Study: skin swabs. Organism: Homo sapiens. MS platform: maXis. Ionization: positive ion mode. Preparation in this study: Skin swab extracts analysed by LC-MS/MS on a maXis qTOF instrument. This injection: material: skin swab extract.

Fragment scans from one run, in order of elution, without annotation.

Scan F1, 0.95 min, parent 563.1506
171.0026:12 185.9868:14 188.1286:22 200.0214:13 205.0639:13 206.0667:18 206.1371:28 212.0335:25 227.9660:11 228.1206:12 230.0488:22 241.0472:15 242.0386:27 253.0659:11 259.0772:24 260.0561:100 278.0651:49 301.0849:14 304.2470:18 334.1161:19 335.0952:17 340.0336:15 353.9859:17 355.9547:19 358.0178:78 359.0299:14 391.1226:11 398.0693:19 399.0441:10 399.0693:14 400.0632:13 429.1593:11 464.1779:29 465.1852:73 466.1493:11 466.1951:19

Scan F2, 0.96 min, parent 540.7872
170.1144:2 188.1293:3 205.0602:6 206.1374:100 207.1379:10 212.0341:3 233.0922:2 234.1001:2 242.0475:5 258.0596:2 260.0541:16 301.0833:3 317.1131:3 333.1292:2 335.1235:17 335.1608:3 335.6652:4 336.1204:2 390.1219:3 463.1934:5 465.1866:50 466.1906:14 467.1933:3

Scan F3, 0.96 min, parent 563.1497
170.0192:13 182.0273:16 188.1263:16 189.1243:11 202.0519:10 205.0580:14 212.0352:24 242.0546:15 244.0196:12 259.0710:7 260.0580:96 261.0579:16 278.0652:26 301.0809:9 334.1301:7 335.1245:12 336.1169:8 338.0229:10 340.0229:13 341.0263:12 357.0258:12 358.0265:100 359.0385:15 368.1593:13 372.1101:7 390.1263:12 391.1228:6 399.0457:18 413.0921:12 447.1671:6 464.1721:19 465.1846:48 466.1901:15 467.1728:16 509.1010:7 561.1652:9

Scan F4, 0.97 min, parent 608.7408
203.0597:15 206.1390:100 206.2204:16 208.1406:17 211.9912:11 258.0453:11 260.0270:16 260.0515:21 279.0705:14 292.0521:24 302.0413:26 324.0364:25 325.8866:10 335.1146:20 342.0506:61 343.0580:16 346.0428:14 360.0654:10 393.9794:14 395.9633:32 413.9802:22 415.9841:18 431.9793:17 448.1523:13 463.1778:11 464.1911:32 465.1879:24 467.1967:14 471.1185:11 506.2009:22 506.6665:22 547.1792:54 583.0988:16 599.1076:19 601.1113:18 602.1052:15

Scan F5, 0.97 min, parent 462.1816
169.9896:41 182.0194:31 186.9896:31 194.0250:39 198.0417:31 201.0423:30 203.0659:43 212.0358:64 213.0417:62 228.0327:40 229.1205:36 231.0733:39 233.0631:55 240.1043:34 242.0482:100 243.0473:57 256.0514:31 259.0381:70 259.0885:41 260.0504:54 261.0486:32 262.0121:42 277.0544:69 278.0792:37 287.0932:36 314.1248:35 317.1022:31 331.1111:41 334.1178:38 334.1611:40 335.1155:81 355.1029:32 416.1718:36 446.1695:44 460.1860:86 462.1879:92

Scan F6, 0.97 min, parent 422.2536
199.0987:11 206.1342:44 207.1418:17 214.1560:9 217.1222:100 228.1204:22 240.1219:21 248.1102:17 319.6875:27 320.1900:33 358.1754:8 361.1685:15 416.2088:12

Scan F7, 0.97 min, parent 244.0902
243.1446:11 244.0951:100

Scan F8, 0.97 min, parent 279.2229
206.1365:100 207.1469:15 220.1670:11 262.1202:23

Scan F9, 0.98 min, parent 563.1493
185.9834:10 188.1265:15 202.0484:8 206.1374:11 212.0359:19 227.9725:8 230.0462:9 242.0444:8 247.0667:13 260.0590:58 278.0655:20 279.0905:8 317.1122:7 331.1076:11 335.1227:14 340.0212:19 341.0311:12 356.0329:8 358.0249:100 358.0704:8 359.0231:21 360.0244:7 361.1236:14 374.1162:9 390.1101:9 399.0590:9 400.0538:14 401.0479:16 464.1885:31 465.1193:10 465.1861:72 466.1917:12 473.1748:8 474.1778:13 509.0928:9 561.1616:5

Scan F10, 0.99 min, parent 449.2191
206.1453:6 219.1589:8 234.0171:4 244.0923:100 245.0616:6 245.0975:18 246.0879:13

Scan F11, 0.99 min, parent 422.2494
170.1130:13 198.0926:13 206.1373:99 207.1380:11 210.0966:5 217.1237:100 218.1205:18 228.1101:51 248.1149:21 300.1619:13 303.1684:23 305.1589:8 329.1585:11 358.1657:11 380.1267:4

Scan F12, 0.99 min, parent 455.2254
150.9855:4 158.9556:2 175.0990:4 202.0990:4 206.1357:100 207.1454:19 214.0799:5 230.0933:7 230.1152:4 231.0949:3 232.0988:3 238.0461:3 240.0651:2 248.1012:4 249.1092:3 250.0558:9 251.0500:3 266.0617:3 267.0622:3 268.0762:9 286.0821:4 302.1526:7 303.1648:3 304.0943:4 305.1629:12 322.1086:3 330.1559:4 333.1706:5 417.2047:2 418.1675:4 435.2237:55 436.2262:24 437.2370:5 441.3130:2 453.1786:3

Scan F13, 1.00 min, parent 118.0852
118.0865:100 118.1242:11

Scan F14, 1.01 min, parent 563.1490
175.1223:10 203.0509:11 206.1437:22 210.0413:12 212.0345:22 212.0525:10 213.0332:14 214.0541:15 224.0327:11 230.0451:12 242.0488:14 258.0412:9 260.0556:100 261.0596:37 276.0690:12 278.0860:13 301.0787:44 335.1187:11 336.1322:16 340.0277:25 341.0489:11 355.9737:9 358.0254:65 359.0421:25 372.1122:9 385.0024:14 399.0518:39 400.0649:9 460.1946:10 464.1841:19 465.1360:9 465.1813:86 465.2647:10 466.1900:9 488.0009:12 561.1798:16

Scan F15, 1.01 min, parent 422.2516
180.0678:12 181.0891:8 206.1373:63 207.1439:9 217.1216:100 218.1179:43 226.9189:3 230.1092:3 302.1589:10 305.1329:8 310.1611:8 321.1889:17 358.1641:12

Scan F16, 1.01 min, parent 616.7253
188.1203:11 202.0508:11 206.1359:100 211.0807:11 212.0426:7 242.0665:7 259.0493:8 260.0596:26 261.0600:11 275.9406:5 278.0640:7 281.8333:11 281.9445:9 282.8528:11 298.9813:9 301.0792:6 314.9717:14 316.9810:9 341.0180:7 358.0251:31 359.0290:19 360.0570:11 363.9220:9 389.0495:26 390.0050:6 412.0957:4 429.9670:13 465.1802:34 469.2383:6 485.8795:5 515.1053:8 521.1139:7 531.1404:9 545.1808:8 547.1758:5 566.1018:5

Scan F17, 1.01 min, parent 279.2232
75.0988:34 179.0811:38 206.1370:100 261.0603:38 279.2191:44

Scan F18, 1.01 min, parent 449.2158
206.1370:26 244.0598:13 244.0916:100 245.0686:14 245.0984:25 246.1008:14 246.1839:2 247.0401:3 247.1088:4 268.0587:6 435.2057:4 443.0186:6

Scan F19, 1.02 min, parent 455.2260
167.0340:5 170.1152:6 175.0955:3 188.1233:2 206.1368:76 208.1461:4 212.0841:4 220.0512:4 222.0621:5 230.0956:9 248.0506:4 248.0983:3 249.0857:8 250.0612:13 251.0570:4 257.1110:4 257.1304:3 269.1642:4 271.1232:3 305.1631:12 307.1121:7 322.1179:6 325.1221:8 340.1199:4 353.1444:4 360.1659:3 417.2026:3 435.2261:100 435.2802:3 435.4639:4 436.2379:15

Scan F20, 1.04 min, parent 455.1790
162.0370:10 189.1263:5 206.1399:81 207.1803:4 212.0768:6 214.0841:6 232.1055:8 250.0565:10 259.1302:5 268.0716:14 269.0621:9 269.1489:5 277.1228:4 287.1540:5 302.1476:6 305.1667:23 317.0954:12 318.1131:9 320.1241:4 322.1216:13 323.1289:12 325.1210:5 335.1104:7 342.1487:6 362.1216:7 389.1605:10 420.1663:8 435.0220:9 435.2248:100 435.3299:5 436.2454:8 437.1809:5 437.2334:9 444.2327:3 453.2004:8 455.1816:41

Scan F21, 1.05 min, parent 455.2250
175.0993:9 176.1028:6 188.1272:7 202.0659:8 206.1360:20 219.0391:10 228.1181:7 230.0939:10 248.0999:8 249.0602:11 249.0869:12 250.0558:15 252.0970:7 266.1237:7 268.0557:8 269.0739:8 289.0819:7 302.1517:6 304.1038:7 305.1625:15 306.1124:7 322.1186:8 324.1165:5 325.1282:8 326.1183:8 337.1085:10 389.1572:8 419.1686:8 435.1429:7 435.2281:100 436.1848:6 436.2248:24 437.1777:5 437.2444:14 438.1795:7 453.1679:9

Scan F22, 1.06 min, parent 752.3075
214.0378:2 244.0878:5 262.0988:3 262.1286:7 277.9340:3 306.0435:13 324.0472:4 325.0496:5 329.0655:7 332.0978:7 334.1185:4 342.0518:100 343.0593:10 344.0406:5 346.3841:2 347.2243:2 360.0693:22 361.0651:6 362.1242:6 365.0640:3 373.0299:6 383.0752:8 410.0944:6 477.9688:7 505.2196:7 512.4268:4 514.1291:6 527.1215:6 545.1583:7 547.1891:84 548.1882:8 549.1662:5 549.2485:6 557.0737:6 583.5306:7 651.9607:4

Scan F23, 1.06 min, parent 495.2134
196.0646:20 200.0529:19 206.1365:18 244.0802:37 245.0980:15 260.0798:4 262.0987:65 263.0992:19 272.0807:17 288.0625:13 288.0872:25 289.0865:16 290.0915:100 331.1276:18 344.1350:14 356.1462:16 374.1423:49 374.1715:14 375.1500:20 376.1474:12 432.2268:14 433.2565:6 449.2189:99 450.2157:42 495.2191:17

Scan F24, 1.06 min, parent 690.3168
214.0719:7 214.1004:7 220.0664:7 232.0997:11 242.0436:7 244.0861:58 253.0565:8 260.0579:17 262.0953:9 273.0822:7 280.0599:14 282.0402:7 298.0758:17 301.1359:7 313.1183:8 319.1432:8 327.1270:11 329.1369:9 347.1409:10 357.1369:7 374.1423:34 375.1480:11 395.0756:9 449.2144:56 449.2625:16 450.2245:11 452.2103:9 465.2017:18 469.1633:7 482.1358:15 484.3915:8 485.1883:100 485.2461:10 486.1910:33 487.1926:49 488.1696:12

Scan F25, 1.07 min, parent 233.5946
102.0583:11 156.9756:15 158.9543:13 160.1273:23 170.0989:24 171.0169:18 172.0048:44 182.0260:20 184.0024:13 185.9819:23 188.1278:100 191.9956:15 202.0509:12 206.1393:67 212.0342:15 214.0541:19 214.9905:12 227.0099:6 230.0467:90 231.0444:5

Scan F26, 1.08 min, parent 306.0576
154.9951:24 183.0389:29 184.0045:23 186.9932:28 188.1265:62 202.0504:54 203.1481:26 206.1342:16 212.0391:35 228.0457:36 247.2004:25 248.9916:32 250.0240:29 259.0493:54 260.0621:100 260.1025:17 261.0555:54 268.8987:27 276.1347:10 278.0698:87 279.0671:20 293.1014:18 301.0865:27 302.0976:13

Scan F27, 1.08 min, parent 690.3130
188.1339:7 214.0706:6 217.0887:5 232.0798:8 244.0844:82 245.0872:9 253.0609:8 262.0962:16 263.0871:6 264.0993:7 272.0864:10 279.0690:7 280.0563:22 285.1115:10 319.1518:7 340.0999:8 356.1405:7 357.1037:9 374.1501:53 376.1454:7 378.1447:5 386.9645:7 415.1711:8 431.1811:6 449.2157:55 450.1945:7 450.2281:13 450.3668:6 451.2211:5 470.1545:8 485.1975:100 485.2631:9 486.1983:10 487.1944:36 488.0951:6 488.1700:20

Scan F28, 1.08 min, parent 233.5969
129.9901:15 153.9911:8 171.1205:14 173.9800:19 175.9927:18 176.9814:24 188.1283:31 189.1346:12 190.1348:15 199.0030:15 206.1359:95 210.9611:4 212.0368:34 213.0393:18 216.1214:11 230.0518:100

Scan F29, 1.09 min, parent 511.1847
127.9786:6 163.0635:6 169.9870:6 182.0308:19 186.9913:11 188.1263:11 203.0672:7 203.9913:14 212.0361:18 230.0473:25 238.0375:7 240.0277:6 242.0457:22 260.0588:24 260.1866:5 261.0519:13 278.0649:14 279.0746:6 283.0699:5 301.0876:6 306.0596:9 333.1209:17 335.1263:8 371.1102:9 372.1042:8 390.1118:15 390.1423:6 399.0443:10 417.1620:7 448.1863:5 463.1944:10 463.2783:6 465.1844:100 465.2765:5 466.1949:13 467.1743:15

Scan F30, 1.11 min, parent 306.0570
102.1331:30 182.0009:17 182.0258:20 184.0052:37 190.0130:12 202.0630:23 212.0390:20 215.9792:27 221.1433:6 230.0448:28 242.0496:60 259.0580:9 260.0555:100 261.0602:14 262.0609:17 277.0594:34 278.0639:29 278.0926:36 301.0813:48 302.0794:16 306.0612:77

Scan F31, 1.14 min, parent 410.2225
134.0432:25 170.1121:18 174.9841:20 188.1233:28 189.0630:6 205.9044:19 206.1423:100 208.8689:4 236.8850:9 317.0133:10 358.0273:14 382.8450:13

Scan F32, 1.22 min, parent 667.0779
294.0645:4 351.9709:6 364.0371:9 374.1433:5 389.8861:4 393.1248:11 393.9676:9 436.1088:7 477.9826:5 517.0229:6 540.0128:18 552.9703:8 621.9229:4 622.0274:100 622.0978:4 623.0314:28 624.8362:3 632.6071:3

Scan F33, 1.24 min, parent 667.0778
212.0370:5 227.9327:8 250.9719:7 291.9265:8 329.9532:15 333.9438:4 345.7246:3 417.9621:3 431.1476:5 436.9029:5 457.9860:5 463.0021:9 465.1895:5 477.9901:4 478.5594:3 478.9451:6 539.1218:5 539.9964:6 540.9897:7 541.5673:3 558.0070:4 576.0545:5 614.2537:5 617.4701:5 622.0321:100 622.1225:3 623.0373:18 623.9855:5

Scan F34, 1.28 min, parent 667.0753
228.1233:7 228.9792:7 267.9352:8 271.9331:6 290.0064:6 312.9494:7 363.0244:6 383.0147:9 413.9766:9 444.9593:4 452.9812:6 476.9914:4 478.9763:7 526.9741:7 539.1041:4 540.0166:4 558.0197:12 622.0305:100 623.0290:28 624.0126:6 625.9184:4

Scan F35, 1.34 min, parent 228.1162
99.1128:6 114.9701:6 131.1061:3 141.9606:4 142.9856:3 145.9321:4 167.9596:3 169.0866:3 183.1104:4 228.1192:100

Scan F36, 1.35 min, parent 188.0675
117.9341:53 118.0651:41 143.0704:40 145.9323:54 145.9529:41 146.0590:100 153.0711:17 160.9727:50 170.9144:33 171.2012:21

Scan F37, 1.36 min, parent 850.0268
206.1387:37 228.0966:24 236.9636:21 286.0012:21 545.9539:19 546.1283:32 565.8033:25 635.9799:14 646.0533:22 647.0312:24 665.0533:30 667.0512:34 675.9744:41 685.9049:10 695.9873:23 697.0051:29 730.8950:22 755.8533:28 776.7471:26 779.1114:15 805.0964:16 807.8714:19 807.9912:100 809.0087:42 824.8783:19 845.7009:13 846.9139:31 850.0168:17

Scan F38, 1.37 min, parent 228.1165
118.0859:11 142.9722:7 183.1130:4 184.1109:4 186.9619:7 209.1551:5 210.0489:4 228.1197:100

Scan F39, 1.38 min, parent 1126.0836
118.0377:12 159.0891:14 186.9034:16 188.0676:40 189.0736:51 205.0956:100 228.1203:12 229.1215:15 430.7143:13 433.2365:9 505.9616:15 588.2573:10 641.6378:11 648.4298:4 690.2697:4 742.4600:12 815.9805:13 842.9558:12 843.9458:3 909.5330:16 922.0079:20 922.9915:9 926.8495:17 960.6222:5 1047.3372:7

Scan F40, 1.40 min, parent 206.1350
76.0757:4 95.0505:2 102.0570:3 144.0798:3 146.0585:8 147.0625:2 159.0892:5 170.0578:5 170.1170:4 188.0695:76 188.1271:6 189.0735:13 206.1371:100
